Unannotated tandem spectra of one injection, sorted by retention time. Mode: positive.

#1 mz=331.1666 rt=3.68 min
(112.929,670)
(145.106,621)
(190.164,695)
(214.910,731)
(214.933,707)
(219.099,634)
(224.897,950)
(230.911,634)
(230.941,999)
(231.111,877)
(235.992,816)
(238.887,779)
(243.095,731)
(243.924,743)
(246.867,950)
(250.870,767)
(252.952,682)
(268.885,877)
(269.898,743)
(269.921,889)
(272.893,743)
(274.892,828)
(275.878,731)
(280.021,682)
(282.904,670)
(292.905,634)
(299.905,695)
(331.168,792)

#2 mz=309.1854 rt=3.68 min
(111.070,313)
(126.094,999)
(127.094,313)
(138.093,789)
(164.068,275)
(166.090,406)
(190.986,331)
(193.046,290)
(196.925,275)
(212.925,327)
(213.039,271)
(214.033,280)
(216.939,308)
(221.928,318)
(224.896,341)
(228.023,308)
(232.903,285)
(242.915,275)
(249.163,271)
(251.912,294)
(260.991,308)
(266.895,392)
(268.960,336)
(269.914,318)
(270.844,275)
(288.927,280)
(292.919,303)
(299.909,327)

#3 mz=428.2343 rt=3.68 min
(133.088,126)
(242.038,62)
(299.861,64)
(300.857,63)
(306.963,69)
(319.385,64)
(320.396,63)
(326.081,63)
(336.897,64)
(343.390,64)
(343.847,69)
(352.883,91)
(357.054,67)
(358.014,67)
(359.880,60)
(360.868,67)
(368.840,68)
(369.900,61)
(370.879,75)
(377.379,107)
(377.855,61)
(378.385,87)
(402.928,63)
(425.228,71)
(425.719,186)
(426.221,105)
(426.725,62)
(428.236,999)

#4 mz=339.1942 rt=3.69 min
(105.032,99)
(117.076,105)
(136.077,429)
(137.077,147)
(164.072,999)
(165.074,143)
(182.082,228)
(202.089,96)
(214.933,103)
(223.056,99)
(228.122,93)
(233.900,90)
(240.908,93)
(258.969,90)
(262.966,88)
(269.914,106)
(272.883,108)
(280.899,111)
(284.866,97)
(288.881,90)
(289.926,88)
(291.912,97)
(301.887,90)
(308.912,91)
(314.930,99)
(320.897,90)
(329.898,99)
(330.882,100)

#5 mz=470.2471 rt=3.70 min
(133.084,64)
(164.069,51)
(319.154,52)
(331.110,65)
(336.864,48)
(349.878,60)
(350.336,69)
(352.989,55)
(364.949,55)
(368.119,49)
(369.836,59)
(372.889,48)
(374.917,64)
(386.016,50)
(389.267,53)
(391.209,110)
(395.153,84)
(400.017,55)
(413.263,57)
(415.508,58)
(416.344,54)
(428.834,52)
(436.335,55)
(438.924,50)
(445.197,50)
(467.244,51)
(467.730,60)
(470.248,999)

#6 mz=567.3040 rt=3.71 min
(117.054,292)
(141.131,366)
(217.104,288)
(268.951,346)
(305.156,312)
(332.905,258)
(372.881,263)
(374.894,249)
(391.895,239)
(398.402,327)
(420.925,317)
(433.512,341)
(433.836,312)
(446.806,292)
(450.196,244)
(450.512,273)
(462.999,292)
(479.419,268)
(481.264,351)
(483.310,327)
(491.164,302)
(493.823,283)
(501.780,263)
(530.812,331)
(546.783,302)
(564.303,307)
(564.804,312)
(567.310,999)

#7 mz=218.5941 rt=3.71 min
(101.950,808)
(115.978,582)
(131.092,504)
(132.903,504)
(141.015,478)
(151.027,521)
(156.999,625)
(157.992,591)
(158.960,417)
(160.941,547)
(160.961,660)
(163.033,573)
(169.044,521)
(170.063,521)
(176.047,669)
(179.057,582)
(181.989,999)
(188.068,608)
(188.975,504)
(194.950,434)
(194.986,582)
(195.915,469)
(199.930,547)
(199.998,504)
(200.953,625)
(206.927,513)
(210.963,799)
(213.919,443)

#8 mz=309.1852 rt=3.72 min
(118.000,487)
(134.974,332)
(138.094,466)
(139.086,306)
(146.995,239)
(153.020,252)
(166.090,999)
(178.945,273)
(185.105,235)
(192.913,239)
(201.151,273)
(206.121,311)
(207.037,281)
(209.114,210)
(224.916,327)
(227.882,239)
(238.938,227)
(257.102,227)
(260.907,327)
(260.943,214)
(264.902,260)
(265.895,222)
(270.914,231)
(276.222,252)
(279.915,218)
(288.924,281)
(290.894,248)
(299.912,273)

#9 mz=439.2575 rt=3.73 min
(115.957,456)
(133.087,999)
(166.092,517)
(177.110,612)
(188.109,586)
(262.943,474)
(271.926,508)
(272.027,542)
(281.897,456)
(294.884,525)
(308.912,465)
(312.002,525)
(314.891,637)
(318.873,655)
(320.902,534)
(332.836,594)
(337.142,500)
(345.343,482)
(346.135,491)
(362.880,612)
(363.077,594)
(372.343,534)
(373.258,577)
(389.377,474)
(394.191,465)
(394.853,586)
(397.878,491)
(420.219,612)

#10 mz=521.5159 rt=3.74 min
(340.222,448)
(350.988,448)
(357.807,488)
(363.830,480)
(379.846,543)
(384.651,456)
(384.878,456)
(396.858,448)
(404.799,687)
(409.812,471)
(419.832,440)
(424.483,599)
(424.977,512)
(426.837,567)
(434.010,440)
(434.831,512)
(438.687,655)
(451.497,999)
(452.322,496)
(454.008,527)
(454.071,480)
(460.502,480)
(463.813,519)
(480.494,975)
(498.493,671)
(499.073,503)
(507.359,527)
(507.510,527)

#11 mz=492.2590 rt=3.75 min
(124.084,194)
(133.087,194)
(166.090,197)
(305.150,138)
(316.900,148)
(339.928,148)
(350.867,130)
(351.189,125)
(359.808,164)
(368.375,146)
(369.889,143)
(376.865,166)
(379.827,135)
(391.194,174)
(402.932,258)
(404.843,133)
(407.828,204)
(417.926,135)
(422.061,133)
(422.364,166)
(426.895,166)
(427.842,151)
(431.178,130)
(448.879,140)
(450.499,135)
(452.830,135)
(459.486,138)
(492.260,999)

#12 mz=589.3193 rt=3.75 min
(99.041,246)
(107.966,357)
(133.088,242)
(169.086,250)
(178.118,218)
(219.123,234)
(279.150,266)
(283.996,226)
(302.887,230)
(331.183,186)
(349.197,218)
(367.017,186)
(421.824,210)
(440.811,440)
(448.200,222)
(456.211,202)
(456.505,194)
(466.797,198)
(472.858,202)
(475.901,182)
(476.795,270)
(492.908,234)
(529.709,222)
(549.878,234)
(567.266,190)
(572.826,226)
(586.235,214)
(589.320,999)

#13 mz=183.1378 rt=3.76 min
(88.950,345)
(97.971,330)
(101.950,271)
(106.965,324)
(107.958,345)
(115.968,260)
(116.934,324)
(122.881,244)
(122.950,356)
(124.975,718)
(125.980,473)
(133.982,999)
(134.099,383)
(134.944,260)
(136.072,361)
(138.962,260)
(140.957,319)
(142.987,393)
(150.983,356)
(152.953,330)
(155.070,335)
(156.963,313)
(158.973,701)
(171.081,276)
(172.974,345)
(173.967,361)
(174.976,266)
(176.979,521)

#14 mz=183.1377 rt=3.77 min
(97.000,255)
(97.961,312)
(97.992,251)
(106.965,501)
(115.968,243)
(116.936,243)
(119.960,201)
(120.954,193)
(122.950,181)
(124.975,999)
(133.981,270)
(134.014,197)
(134.942,177)
(135.956,247)
(136.079,305)
(140.962,501)
(142.962,239)
(142.986,243)
(143.989,228)
(144.932,259)
(146.973,212)
(150.956,262)
(152.956,386)
(156.963,363)
(158.969,347)
(161.032,177)
(163.980,228)
(176.983,201)

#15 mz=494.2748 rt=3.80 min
(133.087,59)
(144.079,54)
(155.072,30)
(166.093,41)
(177.117,64)
(188.101,45)
(241.939,26)
(243.135,27)
(328.854,29)
(350.861,27)
(355.859,24)
(360.379,26)
(387.353,26)
(396.209,31)
(400.275,25)
(400.371,29)
(403.183,26)
(410.872,27)
(416.775,32)
(421.036,24)
(423.477,27)
(426.398,24)
(426.838,27)
(429.853,32)
(491.773,47)
(492.257,80)
(492.771,30)
(494.274,999)

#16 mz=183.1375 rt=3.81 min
(88.954,627)
(97.959,259)
(98.966,467)
(101.949,288)
(106.964,848)
(113.970,320)
(121.002,278)
(122.949,438)
(124.974,990)
(127.949,288)
(133.979,999)
(134.884,316)
(134.939,316)
(134.979,353)
(140.964,744)
(141.956,316)
(142.986,358)
(146.951,278)
(146.975,269)
(150.955,269)
(152.958,528)
(154.958,302)
(156.982,353)
(158.971,448)
(164.927,358)
(173.970,339)
(176.983,476)
(178.948,273)

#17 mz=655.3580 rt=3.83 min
(199.090,133)
(269.140,138)
(318.180,130)
(327.207,147)
(341.162,135)
(349.182,121)
(370.870,118)
(371.173,113)
(375.200,111)
(407.226,125)
(459.844,111)
(479.790,157)
(496.809,140)
(520.742,133)
(522.829,130)
(524.806,118)
(534.801,142)
(539.783,118)
(544.751,128)
(546.336,164)
(546.923,150)
(555.783,121)
(594.325,128)
(605.135,147)
(613.377,145)
(652.339,159)
(653.337,109)
(655.363,999)

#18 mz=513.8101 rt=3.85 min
(102.071,492)
(133.086,818)
(144.082,954)
(166.088,999)
(177.110,515)
(210.116,848)
(232.128,787)
(254.150,424)
(331.164,424)
(331.896,484)
(349.904,538)
(352.339,469)
(362.865,431)
(369.821,484)
(372.877,454)
(377.851,469)
(397.850,431)
(398.915,447)
(399.981,484)
(406.836,431)
(413.762,447)
(429.832,484)
(446.028,477)
(450.833,575)
(451.839,507)
(463.826,462)
(486.913,507)
(487.300,553)

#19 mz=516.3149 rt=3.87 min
(102.069,485)
(113.069,342)
(124.082,992)
(131.072,393)
(133.089,999)
(134.093,450)
(146.093,407)
(155.095,442)
(177.110,456)
(324.943,371)
(326.887,514)
(346.121,371)
(358.383,364)
(363.176,357)
(381.372,442)
(386.829,421)
(387.867,428)
(388.847,528)
(408.999,442)
(410.844,364)
(429.086,485)
(446.857,571)
(452.863,435)
(453.791,478)
(454.084,393)
(460.801,378)
(474.079,471)
(514.774,364)

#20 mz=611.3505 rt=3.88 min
(138.095,177)
(272.145,195)
(315.188,162)
(343.169,162)
(345.183,159)
(346.178,192)
(375.129,244)
(378.842,159)
(410.384,226)
(414.203,183)
(470.272,999)
(471.275,385)
(472.272,202)
(484.264,208)
(486.266,370)
(487.272,168)
(488.268,180)
(498.789,177)
(498.878,171)
(510.354,199)
(527.029,168)
(536.750,162)
(589.251,211)
(591.756,180)
(594.340,186)
(609.329,180)
(609.367,162)
(611.345,972)

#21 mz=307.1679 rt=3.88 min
(94.065,469)
(122.063,999)
(123.064,577)
(124.075,592)
(136.075,930)
(136.977,476)
(140.104,507)
(141.050,500)
(147.935,599)
(164.075,645)
(187.103,715)
(191.096,476)
(200.880,461)
(202.125,722)
(203.935,461)
(206.890,507)
(216.119,553)
(230.116,500)
(232.863,476)
(242.026,484)
(249.033,584)
(252.923,684)
(259.893,492)
(260.922,584)
(267.855,530)
(272.188,592)
(272.944,476)
(272.987,469)

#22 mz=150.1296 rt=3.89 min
(93.075,60)
(104.047,72)
(116.937,105)
(116.984,37)
(117.067,46)
(120.081,259)
(132.086,59)
(134.097,364)
(134.944,43)
(135.105,999)
(135.938,50)
(136.108,162)
(136.174,36)
(137.002,26)
(150.131,66)

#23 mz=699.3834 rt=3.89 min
(133.087,999)
(177.110,447)
(239.148,439)
(283.178,447)
(287.161,495)
(331.173,495)
(361.384,569)
(467.231,471)
(468.071,520)
(477.017,479)
(504.754,544)
(508.292,422)
(523.266,414)
(525.281,439)
(543.526,690)
(568.328,560)
(571.759,406)
(573.311,552)
(592.192,406)
(598.105,406)
(602.762,406)
(609.259,447)
(624.189,601)
(644.055,503)
(688.891,699)
(696.917,503)
(697.399,512)
(699.384,918)

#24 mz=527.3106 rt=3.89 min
(133.088,383)
(140.109,425)
(144.076,999)
(165.121,390)
(166.090,539)
(167.088,482)
(188.101,574)
(189.109,446)
(199.124,489)
(221.146,559)
(243.151,475)
(309.185,482)
(342.244,376)
(352.922,453)
(366.853,425)
(374.882,397)
(380.879,453)
(388.812,411)
(408.475,390)
(409.872,397)
(479.219,446)
(481.330,489)
(488.805,468)
(492.838,383)
(498.971,411)
(503.610,439)
(505.859,531)
(517.351,559)

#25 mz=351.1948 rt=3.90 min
(106.064,391)
(121.089,134)
(123.080,143)
(124.075,187)
(126.087,136)
(134.061,233)
(136.080,316)
(138.092,386)
(148.077,500)
(166.088,999)
(176.072,283)
(177.076,156)
(187.907,132)
(194.086,307)
(217.127,145)
(224.901,136)
(231.150,402)
(237.888,140)
(242.896,154)
(259.147,263)
(269.914,147)
(270.919,143)
(273.164,230)
(296.064,132)
(299.902,138)
(301.147,134)
(309.871,147)
(322.976,147)

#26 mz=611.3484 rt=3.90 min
(120.084,273)
(136.077,245)
(167.037,264)
(202.956,207)
(333.854,278)
(353.326,264)
(360.889,278)
(370.882,231)
(399.181,250)
(403.367,269)
(422.773,273)
(440.849,207)
(452.847,264)
(456.147,245)
(459.989,221)
(466.255,245)
(468.247,250)
(470.270,457)
(471.297,344)
(487.264,226)
(489.023,240)
(506.835,236)
(511.330,320)
(515.311,217)
(517.790,325)
(518.302,231)
(563.769,212)
(611.352,999)

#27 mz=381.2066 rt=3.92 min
(105.070,527)
(111.042,681)
(152.059,581)
(192.005,736)
(207.027,509)
(261.007,690)
(262.940,527)
(276.947,672)
(280.862,563)
(283.061,563)
(294.895,527)
(298.092,509)
(302.918,509)
(308.912,608)
(309.903,627)
(312.875,545)
(312.916,917)
(313.941,554)
(314.912,854)
(319.943,654)
(320.905,509)
(327.139,509)
(328.981,554)
(350.015,509)
(356.930,545)
(364.019,554)
(368.876,527)
(379.206,999)

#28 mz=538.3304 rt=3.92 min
(133.087,999)
(134.090,218)
(142.094,208)
(155.100,256)
(168.111,192)
(175.099,224)
(177.081,234)
(177.116,320)
(199.129,221)
(220.123,192)
(386.981,202)
(406.940,189)
(417.942,189)
(422.838,224)
(424.001,215)
(424.486,195)
(451.496,195)
(457.964,218)
(468.958,205)
(479.803,221)
(480.483,410)
(482.872,211)
(491.822,224)
(498.500,215)
(507.500,240)
(516.500,215)
(524.273,199)
(529.288,205)

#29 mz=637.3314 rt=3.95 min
(107.966,338)
(213.163,263)
(343.163,502)
(344.176,980)
(345.181,220)
(370.100,263)
(387.220,230)
(419.844,253)
(428.196,286)
(432.999,253)
(466.797,239)
(468.251,441)
(469.265,764)
(470.265,999)
(475.193,352)
(476.239,230)
(496.276,244)
(519.394,305)
(521.824,267)
(553.772,286)
(566.210,225)
(571.688,277)
(589.497,249)
(593.098,314)
(604.841,239)
(612.855,244)
(620.203,220)
(637.325,825)

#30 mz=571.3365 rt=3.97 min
(133.087,411)
(144.077,999)
(145.083,252)
(166.093,462)
(177.114,218)
(188.105,466)
(210.119,270)
(215.193,218)
(232.133,222)
(243.120,226)
(379.831,252)
(389.326,215)
(429.341,215)
(431.245,237)
(444.374,222)
(451.501,233)
(462.130,229)
(473.819,285)
(480.483,255)
(486.975,226)
(489.996,274)
(496.183,281)
(509.289,226)
(518.841,266)
(519.921,307)
(528.798,237)
(535.952,281)
(542.482,248)

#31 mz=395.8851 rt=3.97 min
(102.068,498)
(111.044,286)
(125.081,265)
(133.085,999)
(134.090,261)
(140.144,257)
(144.081,348)
(146.094,307)
(156.140,257)
(164.097,253)
(177.114,908)
(195.081,236)
(259.931,286)
(316.004,232)
(317.889,270)
(320.866,286)
(324.122,245)
(337.110,232)
(338.125,261)
(358.221,232)
(360.360,245)
(369.878,286)
(375.125,253)
(377.904,444)
(378.908,270)
(385.862,257)
(391.906,236)
(393.867,278)

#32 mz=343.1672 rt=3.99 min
(109.086,248)
(136.007,298)
(136.072,243)
(137.079,520)
(150.104,243)
(169.117,319)
(178.085,453)
(196.103,277)
(214.977,248)
(216.031,252)
(220.918,277)
(231.050,248)
(233.161,269)
(236.901,256)
(240.061,243)
(247.130,243)
(256.937,256)
(262.911,264)
(269.888,273)
(270.071,269)
(271.886,248)
(275.980,269)
(278.884,243)
(290.904,411)
(291.174,277)
(317.137,256)
(330.864,281)
(343.167,999)

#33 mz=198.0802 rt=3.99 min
(108.081,288)
(126.093,204)
(136.005,312)
(136.061,201)
(138.104,195)
(138.954,440)
(140.960,693)
(145.064,731)
(146.041,201)
(148.076,253)
(150.960,236)
(154.017,323)
(154.071,585)
(156.965,641)
(158.969,786)
(161.123,207)
(163.077,466)
(166.070,207)
(168.968,215)
(170.965,230)
(174.972,661)
(175.075,536)
(176.082,198)
(176.980,999)
(182.050,300)
(182.082,329)
(188.037,268)
(190.041,195)

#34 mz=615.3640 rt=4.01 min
(122.072,145)
(133.088,999)
(134.091,128)
(144.078,859)
(145.078,124)
(155.101,232)
(159.098,140)
(166.092,993)
(177.114,475)
(188.105,707)
(189.109,132)
(209.114,126)
(210.117,524)
(219.120,181)
(221.141,181)
(232.131,226)
(254.144,319)
(265.169,204)
(469.250,264)
(470.255,140)
(515.564,136)
(519.032,126)
(524.642,126)
(547.626,136)
(583.814,141)
(594.339,328)
(595.335,247)
(612.357,281)

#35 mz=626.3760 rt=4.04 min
(102.068,201)
(111.074,152)
(124.080,142)
(131.071,305)
(133.087,845)
(134.091,193)
(146.095,181)
(155.100,536)
(157.084,116)
(161.125,120)
(177.114,999)
(199.126,357)
(219.121,136)
(221.142,302)
(232.127,150)
(232.183,171)
(243.150,282)
(265.158,134)
(371.235,126)
(407.157,144)
(486.794,120)
(514.950,132)
(529.815,150)
(538.392,132)
(542.223,185)
(544.770,130)
(558.761,120)
(606.192,118)

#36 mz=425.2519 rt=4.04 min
(102.068,480)
(121.070,245)
(133.088,999)
(134.094,227)
(144.077,689)
(145.104,263)
(146.093,227)
(166.090,699)
(168.114,224)
(177.115,746)
(178.118,346)
(199.124,292)
(210.123,231)
(211.140,213)
(264.906,213)
(305.167,213)
(324.301,281)
(330.007,224)
(335.386,231)
(339.884,220)
(359.363,267)
(364.866,224)
(367.341,224)
(391.213,213)
(394.234,238)
(394.855,238)
(394.978,242)
(404.867,299)

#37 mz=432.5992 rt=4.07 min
(102.068,489)
(124.080,506)
(131.074,455)
(133.087,999)
(142.090,202)
(146.095,270)
(147.036,263)
(155.100,257)
(175.090,294)
(177.112,777)
(180.004,205)
(185.126,209)
(199.125,219)
(222.162,209)
(262.966,202)
(290.923,209)
(311.879,226)
(314.199,246)
(324.886,240)
(324.954,205)
(331.356,209)
(331.396,277)
(354.427,202)
(366.863,260)
(373.058,233)
(379.846,219)
(403.983,205)
(425.064,209)

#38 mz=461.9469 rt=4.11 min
(102.068,749)
(111.073,103)
(117.090,149)
(124.083,469)
(131.071,226)
(133.087,999)
(134.091,224)
(144.078,437)
(146.095,303)
(147.098,108)
(155.100,282)
(168.106,93)
(177.116,454)
(199.124,100)
(210.114,100)
(215.111,92)
(221.139,106)
(254.149,181)
(317.155,96)
(328.385,111)
(345.861,89)
(353.187,89)
(353.883,93)
(370.884,108)
(380.867,100)
(380.991,99)
(395.183,102)
(397.422,98)

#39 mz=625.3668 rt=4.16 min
(180.103,22)
(289.156,25)
(301.159,74)
(329.154,54)
(343.170,68)
(344.175,149)
(345.182,20)
(375.194,25)
(466.236,33)
(467.236,22)
(468.255,946)
(469.257,308)
(470.264,58)
(499.283,23)
(593.341,999)
(594.342,290)
(595.343,37)
(596.341,31)
(622.035,35)
(623.054,22)
(625.361,43)

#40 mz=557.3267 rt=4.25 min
(99.085,83)
(102.067,162)
(111.072,129)
(124.082,274)
(131.073,95)
(133.088,810)
(134.090,99)
(144.077,659)
(146.093,283)
(149.087,129)
(155.102,198)
(166.092,808)
(168.112,125)
(177.115,999)
(179.113,128)
(188.105,173)
(210.118,170)
(221.142,172)
(232.131,116)
(243.158,125)
(254.145,113)
(265.168,104)
(287.154,113)
(309.193,194)
(375.194,90)
(519.004,88)
(525.289,218)
(555.311,209)

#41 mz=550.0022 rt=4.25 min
(102.069,668)
(117.090,196)
(124.084,317)
(131.071,271)
(133.086,999)
(144.078,306)
(146.092,449)
(155.101,486)
(164.110,173)
(166.092,299)
(175.102,166)
(177.114,531)
(188.102,153)
(190.120,176)
(199.127,370)
(206.781,153)
(210.120,178)
(221.141,317)
(388.996,176)
(403.211,157)
(404.003,157)
(410.788,169)
(436.859,164)
(480.492,233)
(498.482,169)
(516.790,160)
(518.996,187)
(547.339,178)

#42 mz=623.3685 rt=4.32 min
(102.069,171)
(117.094,96)
(124.083,208)
(131.073,151)
(133.087,999)
(144.078,181)
(146.095,208)
(155.101,510)
(166.091,454)
(177.115,979)
(178.115,131)
(188.105,334)
(190.125,125)
(199.127,147)
(206.787,79)
(210.120,254)
(219.124,139)
(221.140,195)
(232.129,189)
(234.146,82)
(235.794,90)
(243.156,105)
(265.167,95)
(309.847,79)
(441.283,84)
(490.538,81)
(589.283,109)
(593.346,101)

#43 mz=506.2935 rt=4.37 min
(124.081,749)
(133.088,999)
(135.078,333)
(144.075,850)
(155.095,294)
(157.089,377)
(166.092,425)
(175.088,315)
(177.111,692)
(181.100,368)
(188.107,535)
(199.121,311)
(204.778,399)
(210.117,267)
(249.117,272)
(254.143,267)
(350.187,311)
(350.896,285)
(359.876,272)
(399.289,315)
(413.272,267)
(424.832,285)
(432.225,333)
(433.332,324)
(436.846,263)
(439.320,285)
(459.273,298)
(462.105,267)

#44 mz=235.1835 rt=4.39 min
(100.994,503)
(125.937,518)
(154.966,438)
(159.116,350)
(160.986,401)
(161.953,445)
(162.924,357)
(164.922,999)
(166.896,387)
(170.963,744)
(176.901,460)
(177.919,357)
(182.912,569)
(182.942,387)
(183.918,438)
(186.934,357)
(190.895,452)
(191.930,642)
(193.948,460)
(194.903,387)
(198.934,467)
(200.085,474)
(200.934,387)
(212.925,357)
(216.945,372)
(222.937,379)
(223.924,518)
(228.928,445)

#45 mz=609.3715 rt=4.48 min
(180.103,245)
(210.111,230)
(270.965,250)
(301.154,250)
(309.182,303)
(315.110,274)
(351.824,226)
(359.200,216)
(380.840,307)
(430.778,245)
(437.350,235)
(439.133,240)
(447.817,293)
(452.838,245)
(454.241,221)
(463.235,235)
(464.984,235)
(465.340,240)
(467.249,331)
(474.811,423)
(484.280,922)
(489.296,226)
(495.014,269)
(504.441,336)
(514.805,312)
(540.750,245)
(564.317,235)
(609.373,999)

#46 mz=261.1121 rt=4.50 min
(97.961,367)
(106.966,345)
(118.963,256)
(124.979,296)
(133.980,305)
(134.943,243)
(142.990,331)
(144.000,508)
(151.980,252)
(158.928,314)
(164.978,270)
(168.910,248)
(193.948,305)
(195.908,243)
(197.020,243)
(200.930,999)
(201.927,690)
(205.073,287)
(210.897,256)
(210.923,314)
(212.918,265)
(216.946,292)
(217.142,292)
(218.939,738)
(230.938,252)
(236.949,875)
(239.937,292)
(254.954,566)

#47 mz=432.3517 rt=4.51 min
(112.077,453)
(113.080,80)
(124.114,123)
(161.144,80)
(197.087,78)
(255.216,93)
(258.230,77)
(260.917,75)
(276.891,85)
(294.905,89)
(300.840,74)
(312.918,108)
(317.928,88)
(322.176,98)
(326.933,75)
(327.909,74)
(341.894,94)
(341.990,87)
(352.858,75)
(353.895,73)
(356.847,87)
(359.895,83)
(366.346,98)
(373.977,84)
(414.341,999)
(414.872,75)
(415.345,368)
(416.348,147)

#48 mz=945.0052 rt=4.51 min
(146.125,271)
(503.355,785)
(607.840,699)
(609.352,514)
(620.669,500)
(634.329,428)
(639.346,756)
(710.750,457)
(760.670,728)
(764.170,571)
(791.696,243)
(795.778,571)
(802.963,600)
(808.720,657)
(817.653,457)
(832.757,357)
(836.730,713)
(859.641,643)
(926.430,286)
(927.527,371)
(942.161,157)
(943.365,685)
(945.017,999)

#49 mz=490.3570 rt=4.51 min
(147.118,321)
(199.155,465)
(200.060,321)
(206.132,373)
(246.124,339)
(273.221,999)
(299.044,350)
(326.897,339)
(329.107,333)
(333.923,316)
(338.345,396)
(344.870,316)
(351.879,356)
(357.871,333)
(364.425,396)
(368.918,356)
(371.054,327)
(373.819,385)
(377.163,379)
(377.851,356)
(393.077,350)
(403.983,333)
(412.326,442)
(443.322,402)
(444.319,368)
(446.865,431)
(450.807,413)
(488.368,327)

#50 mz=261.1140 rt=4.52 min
(107.085,349)
(108.995,354)
(115.968,395)
(116.958,395)
(125.973,447)
(138.064,343)
(156.977,343)
(158.978,325)
(161.806,395)
(162.072,337)
(172.122,349)
(173.136,383)
(198.934,610)
(199.916,337)
(200.929,848)
(202.896,372)
(203.004,320)
(209.930,325)
(213.925,349)
(218.941,999)
(219.029,378)
(232.957,331)
(236.951,929)
(237.045,354)
(237.950,668)
(238.930,407)
(238.945,331)
(254.956,801)

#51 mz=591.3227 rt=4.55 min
(144.073,46)
(299.144,112)
(300.142,75)
(301.161,55)
(317.056,44)
(344.171,39)
(347.191,39)
(373.127,53)
(379.827,35)
(381.197,34)
(430.712,34)
(447.278,37)
(448.309,39)
(450.807,45)
(458.522,38)
(464.220,61)
(465.228,43)
(466.239,999)
(467.238,134)
(467.304,34)
(468.248,48)
(469.768,51)
(469.859,35)
(470.271,42)
(492.855,37)
(505.281,34)
(589.309,57)
(591.326,217)
